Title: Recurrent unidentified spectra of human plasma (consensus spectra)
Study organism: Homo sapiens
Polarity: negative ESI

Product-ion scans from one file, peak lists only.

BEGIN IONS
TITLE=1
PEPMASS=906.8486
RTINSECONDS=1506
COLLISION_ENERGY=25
271.2277 999
272.2310 107
303.2332 22
END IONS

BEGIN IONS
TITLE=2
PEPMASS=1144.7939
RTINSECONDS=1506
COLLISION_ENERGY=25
339.2339 999
340.2375 112
163.1141 27
END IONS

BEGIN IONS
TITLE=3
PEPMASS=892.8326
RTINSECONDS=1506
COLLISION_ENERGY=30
271.2276 999
272.2311 90
303.2327 57
225.2223 50
END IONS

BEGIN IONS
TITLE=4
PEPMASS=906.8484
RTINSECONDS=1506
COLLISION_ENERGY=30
271.2277 999
272.2313 107
225.2222 50
END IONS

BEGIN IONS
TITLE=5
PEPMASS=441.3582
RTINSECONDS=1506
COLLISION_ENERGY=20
441.3578 999
423.3475 25
END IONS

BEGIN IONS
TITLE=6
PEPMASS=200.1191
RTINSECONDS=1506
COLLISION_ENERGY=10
200.1190 999
199.1700 23
199.1336 10
200.0570 5
END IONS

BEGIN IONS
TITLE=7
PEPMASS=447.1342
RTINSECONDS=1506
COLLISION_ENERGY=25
447.1339 999
403.3213 23
225.0077 22
403.3564 6
429.3365 6
END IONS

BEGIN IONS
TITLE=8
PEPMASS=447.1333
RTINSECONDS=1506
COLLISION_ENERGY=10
447.1330 999
225.0069 23
END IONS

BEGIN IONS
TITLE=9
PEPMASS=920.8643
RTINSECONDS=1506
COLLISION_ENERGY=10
271.2278 999
272.2311 118
END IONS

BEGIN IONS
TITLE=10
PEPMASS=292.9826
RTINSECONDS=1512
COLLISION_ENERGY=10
292.9825 999
242.9855 7
END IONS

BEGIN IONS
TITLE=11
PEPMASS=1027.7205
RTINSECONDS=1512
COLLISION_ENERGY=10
433.2351 999
434.2386 104
435.2509 27
END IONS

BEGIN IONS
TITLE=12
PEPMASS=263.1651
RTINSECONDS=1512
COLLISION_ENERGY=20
263.1649 999
219.1751 28
END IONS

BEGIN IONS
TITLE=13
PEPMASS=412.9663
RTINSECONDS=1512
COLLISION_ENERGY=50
74.0251 999
168.9895 558
118.9927 487
368.2956 50
218.9861 46
96.9600 45
84.0456 36
169.1595 31
215.1653 30
197.1544 24
75.0281 22
END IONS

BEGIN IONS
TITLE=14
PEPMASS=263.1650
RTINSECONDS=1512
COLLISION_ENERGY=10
263.1648 999
263.1301 58
263.2369 20
263.0933 5
END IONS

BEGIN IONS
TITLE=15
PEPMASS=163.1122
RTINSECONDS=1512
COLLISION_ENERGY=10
163.1122 999
END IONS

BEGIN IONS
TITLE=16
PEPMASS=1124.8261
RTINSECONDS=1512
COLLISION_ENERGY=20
339.2341 999
340.2376 120
END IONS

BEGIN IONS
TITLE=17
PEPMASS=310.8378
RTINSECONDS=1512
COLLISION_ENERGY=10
310.8377 999
266.8477 16
END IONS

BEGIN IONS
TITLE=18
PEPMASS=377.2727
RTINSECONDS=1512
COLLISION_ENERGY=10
377.2694 999
292.9826 27
356.9784 12
332.3036 8
333.2793 6
331.2665 6
END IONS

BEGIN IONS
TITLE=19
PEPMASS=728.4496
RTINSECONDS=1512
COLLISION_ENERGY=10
728.4494 999
189.1279 18
669.3763 17
265.1440 17
255.2324 12
233.1173 10
696.4229 8
279.2321 7
END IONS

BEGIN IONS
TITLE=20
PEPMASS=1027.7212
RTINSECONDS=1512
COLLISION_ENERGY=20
433.2356 999
152.9956 243
434.2389 110
271.2278 28
435.2513 26
78.9589 23
END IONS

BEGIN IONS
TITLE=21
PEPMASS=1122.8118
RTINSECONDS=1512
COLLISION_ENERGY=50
163.1147 999
339.2345 125
164.1179 45
END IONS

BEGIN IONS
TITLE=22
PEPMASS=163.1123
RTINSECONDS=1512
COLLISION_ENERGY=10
163.1123 999
END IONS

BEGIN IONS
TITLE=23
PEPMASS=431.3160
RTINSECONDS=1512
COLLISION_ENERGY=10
431.3157 999
431.3491 13
431.3869 7
END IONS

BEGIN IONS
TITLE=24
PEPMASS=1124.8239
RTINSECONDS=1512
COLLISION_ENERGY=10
339.2318 999
340.2352 119
END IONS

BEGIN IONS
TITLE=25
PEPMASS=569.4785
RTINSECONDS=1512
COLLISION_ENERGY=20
569.4778 999
509.3438 5
END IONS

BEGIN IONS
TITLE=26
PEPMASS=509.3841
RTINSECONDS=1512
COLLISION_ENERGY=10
509.3833 999
315.2534 17
END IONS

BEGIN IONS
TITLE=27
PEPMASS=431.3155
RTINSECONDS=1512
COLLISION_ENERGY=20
431.3153 999
413.3043 41
178.2344 33
END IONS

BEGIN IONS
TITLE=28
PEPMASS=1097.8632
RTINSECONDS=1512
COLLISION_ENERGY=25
339.2331 999
340.2364 112
163.1130 25
END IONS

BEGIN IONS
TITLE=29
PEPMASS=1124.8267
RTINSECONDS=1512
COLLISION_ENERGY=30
339.2346 999
163.1148 135
340.2378 129
END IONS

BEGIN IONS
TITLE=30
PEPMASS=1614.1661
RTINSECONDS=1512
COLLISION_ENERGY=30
279.2328 999
305.2484 868
255.2327 315
283.2642 238
306.2520 237
281.2491 146
280.2360 138
168.0429 106
256.2361 62
303.2328 56
307.2552 37
508.3409 27
480.3093 27
284.2672 25
224.0692 24
282.2514 21
END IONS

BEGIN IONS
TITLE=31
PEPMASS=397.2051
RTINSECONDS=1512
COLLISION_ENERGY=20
397.2047 999
96.9600 11
END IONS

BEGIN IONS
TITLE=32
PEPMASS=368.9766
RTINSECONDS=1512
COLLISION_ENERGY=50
118.9928 999
168.9895 352
96.9604 205
68.9960 27
218.9862 26
351.2898 23
END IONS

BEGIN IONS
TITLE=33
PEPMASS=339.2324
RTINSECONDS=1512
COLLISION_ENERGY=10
339.2322 999
339.2531 12
END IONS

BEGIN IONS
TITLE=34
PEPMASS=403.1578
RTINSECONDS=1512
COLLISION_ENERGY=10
403.1575 999
385.1471 33
386.1499 6
253.0170 5
END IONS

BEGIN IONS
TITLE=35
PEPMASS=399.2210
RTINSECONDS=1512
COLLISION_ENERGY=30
399.2205 999
96.9601 35
END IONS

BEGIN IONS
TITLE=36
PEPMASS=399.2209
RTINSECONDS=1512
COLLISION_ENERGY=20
399.2205 999
398.2337 23
399.3251 9
399.3618 8
398.2072 6
END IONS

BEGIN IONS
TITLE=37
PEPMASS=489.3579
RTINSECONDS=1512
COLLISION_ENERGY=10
489.3574 999
488.3450 15
END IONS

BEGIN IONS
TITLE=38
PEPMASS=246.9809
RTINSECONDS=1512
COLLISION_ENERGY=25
130.9922 999
246.9808 471
180.9890 367
118.9922 155
131.9955 26
END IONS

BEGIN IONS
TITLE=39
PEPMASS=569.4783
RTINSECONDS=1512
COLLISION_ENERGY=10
569.4775 999
568.4652 54
END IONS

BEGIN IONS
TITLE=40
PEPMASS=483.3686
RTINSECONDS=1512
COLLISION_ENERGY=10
483.3681 999
200.9542 9
END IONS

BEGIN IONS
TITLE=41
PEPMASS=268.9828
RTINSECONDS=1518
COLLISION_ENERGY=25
118.9924 999
268.9827 473
126.9049 456
188.1158 62
189.0917 58
79.9570 46
225.2221 36
251.2013 30
END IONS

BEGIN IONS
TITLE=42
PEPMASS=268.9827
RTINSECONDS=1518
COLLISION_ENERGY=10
268.9825 999
118.9924 17
246.9809 13
END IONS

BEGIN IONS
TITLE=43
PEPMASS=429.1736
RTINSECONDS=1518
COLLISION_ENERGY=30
99.9257 999
116.9284 649
100.9335 415
429.1738 159
393.1524 97
84.9387 93
117.9286 49
281.0487 46
239.0379 41
385.3111 35
385.3472 35
101.9337 31
394.1551 30
411.1630 30
263.0383 27
294.0562 26
303.0692 23
280.0407 23
END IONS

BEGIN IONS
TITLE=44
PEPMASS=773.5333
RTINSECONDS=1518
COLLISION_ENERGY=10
773.5321 999
281.2481 74
126.9042 13
327.2323 6
END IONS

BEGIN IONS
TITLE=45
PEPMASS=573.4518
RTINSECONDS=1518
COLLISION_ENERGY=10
573.4512 999
572.4378 9
END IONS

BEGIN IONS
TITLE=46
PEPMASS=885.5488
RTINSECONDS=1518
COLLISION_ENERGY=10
885.5474 999
112.9849 23
102.9561 13
END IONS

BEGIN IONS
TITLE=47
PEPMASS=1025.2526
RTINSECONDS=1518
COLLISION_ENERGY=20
165.0410 999
239.0598 357
91.0223 334
223.0285 290
297.0473 71
149.0098 65
313.0786 52
238.0776 30
93.0016 27
166.0397 24
END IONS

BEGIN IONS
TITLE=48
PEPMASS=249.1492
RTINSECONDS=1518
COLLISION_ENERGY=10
249.1491 999
END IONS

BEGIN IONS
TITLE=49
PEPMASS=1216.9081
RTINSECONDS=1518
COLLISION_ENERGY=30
415.3215 999
433.3320 653
305.2485 296
416.3248 169
434.3355 110
255.2328 101
279.2328 60
371.3315 51
303.2324 41
306.2517 32
317.2849 27
397.3116 25
281.2487 22
152.9959 20
377.3058 20
END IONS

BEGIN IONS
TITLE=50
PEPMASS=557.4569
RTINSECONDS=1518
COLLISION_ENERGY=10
557.4564 999
556.4437 16
557.3791 7
END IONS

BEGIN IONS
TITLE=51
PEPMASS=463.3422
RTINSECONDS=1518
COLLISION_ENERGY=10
463.3418 999
419.3521 5
END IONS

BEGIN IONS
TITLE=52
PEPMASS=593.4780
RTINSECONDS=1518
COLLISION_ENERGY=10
593.4774 999
592.4651 19
END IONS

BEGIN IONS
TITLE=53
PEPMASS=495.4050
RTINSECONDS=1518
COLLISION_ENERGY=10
495.4045 999
494.3923 29
495.3708 26
END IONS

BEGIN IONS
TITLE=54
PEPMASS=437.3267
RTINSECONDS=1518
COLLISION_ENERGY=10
437.3265 999
436.3146 22
437.3607 15
436.2824 11
436.3504 8
END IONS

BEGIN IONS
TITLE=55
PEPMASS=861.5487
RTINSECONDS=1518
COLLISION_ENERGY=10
861.5474 999
112.9844 26
102.9556 22
800.6712 11
END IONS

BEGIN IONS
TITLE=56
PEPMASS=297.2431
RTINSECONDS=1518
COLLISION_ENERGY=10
297.2430 999
297.1533 40
297.0467 28
296.2311 16
END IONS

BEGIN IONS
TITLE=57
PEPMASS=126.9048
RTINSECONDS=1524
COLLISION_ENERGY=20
126.9047 999
END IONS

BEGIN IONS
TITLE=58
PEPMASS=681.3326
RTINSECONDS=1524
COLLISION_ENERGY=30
313.1575 999
681.3320 130
267.1157 101
314.1609 92
635.2904 37
285.1264 26
78.9594 22
END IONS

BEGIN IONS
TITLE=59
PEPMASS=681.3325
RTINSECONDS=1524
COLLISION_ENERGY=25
313.1576 999
681.3318 233
314.1610 82
635.2901 40
267.1158 29
END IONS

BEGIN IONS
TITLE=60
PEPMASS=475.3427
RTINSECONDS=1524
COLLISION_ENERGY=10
475.3422 999
431.3521 18
END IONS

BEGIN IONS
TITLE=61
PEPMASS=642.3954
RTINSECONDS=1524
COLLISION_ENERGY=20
642.3949 999
362.1549 915
363.1607 244
279.2326 51
344.1443 43
355.2125 29
380.1652 23
364.1648 19
END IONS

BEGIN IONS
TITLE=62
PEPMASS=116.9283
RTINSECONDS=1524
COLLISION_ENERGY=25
116.9282 999
99.9255 388
73.0293 31
END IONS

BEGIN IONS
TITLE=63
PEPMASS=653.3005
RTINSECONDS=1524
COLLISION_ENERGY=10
653.2998 999
89.0236 12
606.5821 6
END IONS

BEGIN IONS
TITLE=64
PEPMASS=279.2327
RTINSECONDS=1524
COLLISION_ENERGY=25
279.2328 999
261.2226 5
END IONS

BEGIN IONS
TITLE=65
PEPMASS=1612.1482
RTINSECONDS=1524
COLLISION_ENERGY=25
305.2484 999
255.2328 314
768.5531 138
279.2328 115
306.2518 101
480.3091 61
303.2326 41
281.2484 32
769.5566 30
256.2360 28
END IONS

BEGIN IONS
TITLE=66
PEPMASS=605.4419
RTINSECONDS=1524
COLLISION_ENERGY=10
605.4412 999
326.2097 44
308.1989 25
END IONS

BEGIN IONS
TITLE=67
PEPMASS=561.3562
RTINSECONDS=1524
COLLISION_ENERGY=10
561.3556 999
525.3789 784
526.3824 198
END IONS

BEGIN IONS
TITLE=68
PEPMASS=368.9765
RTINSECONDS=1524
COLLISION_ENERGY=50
118.9928 999
96.9605 875
351.2902 444
168.9895 376
307.3004 366
201.1286 103
98.9562 38
59.0140 38
271.1703 34
79.9575 31
306.2877 27
83.0504 26
68.9959 26
305.2841 26
352.1998 24
218.9855 23
289.1806 22
END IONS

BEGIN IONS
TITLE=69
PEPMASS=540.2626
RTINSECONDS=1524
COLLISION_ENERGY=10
540.2623 999
480.3087 20
END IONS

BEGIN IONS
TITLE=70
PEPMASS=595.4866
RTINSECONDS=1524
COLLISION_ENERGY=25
595.4875 999
576.4700 66
315.2537 44
316.2579 19
577.4788 12
END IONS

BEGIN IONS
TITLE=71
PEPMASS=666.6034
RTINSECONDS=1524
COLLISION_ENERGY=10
666.5970 999
620.5971 813
621.6006 183
END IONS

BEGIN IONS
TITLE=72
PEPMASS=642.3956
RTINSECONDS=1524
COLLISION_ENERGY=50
99.9252 999
279.2327 266
83.9303 204
100.9330 102
101.9408 69
277.2171 41
362.1551 40
363.1625 35
84.9382 35
85.9459 28
110.9537 28
280.2362 27
END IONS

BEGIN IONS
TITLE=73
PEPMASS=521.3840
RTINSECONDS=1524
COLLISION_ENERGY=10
521.3827 999
424.3982 10
390.6503 10
453.4070 9
122.1647 9
500.0237 9
143.0564 9
355.7858 6
88.0423 5
242.8070 5
END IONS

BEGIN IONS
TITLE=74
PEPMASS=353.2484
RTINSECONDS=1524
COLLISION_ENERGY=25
353.2482 999
309.2795 11
END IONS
